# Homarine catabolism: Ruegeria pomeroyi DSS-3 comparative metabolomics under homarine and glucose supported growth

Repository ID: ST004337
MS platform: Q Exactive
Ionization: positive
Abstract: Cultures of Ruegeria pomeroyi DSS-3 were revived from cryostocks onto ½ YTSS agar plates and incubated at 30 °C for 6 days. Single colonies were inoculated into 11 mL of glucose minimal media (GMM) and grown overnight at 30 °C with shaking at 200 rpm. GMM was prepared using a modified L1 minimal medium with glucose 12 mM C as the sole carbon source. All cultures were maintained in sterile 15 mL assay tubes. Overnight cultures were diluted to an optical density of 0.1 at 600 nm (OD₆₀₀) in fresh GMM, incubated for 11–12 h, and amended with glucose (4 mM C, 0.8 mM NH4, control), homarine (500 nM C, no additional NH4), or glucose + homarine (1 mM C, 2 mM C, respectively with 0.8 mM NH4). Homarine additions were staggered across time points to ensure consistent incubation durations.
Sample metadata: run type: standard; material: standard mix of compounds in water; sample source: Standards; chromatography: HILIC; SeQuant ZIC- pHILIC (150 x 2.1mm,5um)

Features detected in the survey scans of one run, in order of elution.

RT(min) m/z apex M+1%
5.59 213.094 2.4e4 -
5.60 313.143 5.3e4 -
5.60 475.297 2.8e4 -
5.62 312.113 6.0e4 -
5.62 400.887 3.5e4 -
5.62 167.154 3.2e4 -
5.63 179.126 2.4e4 -
5.66 313.176 4.3e4 -
5.66 155.082 2.4e4 -
5.66 117.102 2.1e4 -
5.68 154.123 2.2e4 -
5.71 114.092 2.1e5 -
5.71 187.144 2.2e4 -
5.74 164.136 2.3e4 -
5.77 106.087 1.1e5 -
5.80 420.332 3.4e4 -
5.83 168.066 2.1e4 -
5.83 438.379 2.1e4 -
5.85 86.061 1.9e5 -
5.85 127.073 7.7e4 -
5.85 339.264 6.3e4 -
5.85 275.175 2.3e4 -
5.87 98.985 3.6e4 -
5.91 199.170 2.2e4 -
5.93 263.082 2.6e4 -
5.96 330.264 2.4e4 -
5.96 242.158 2.1e4 -
5.98 120.066 4.7e4 -
5.99 223.039 4.1e4 -
6.01 186.076 1.5e5 -
6.04 140.011 2.5e4 -
6.11 86.032 3.0e4 -
6.11 104.037 2.9e4 -
6.11 115.095 2.7e4 -
6.11 304.284 2.1e4 -
6.12 384.358 5.1e4 -
6.12 234.185 3.7e4 -
6.14 103.059 9.0e4 -
6.14 170.078 4.7e4 -
6.15 171.138 3.0e4 -
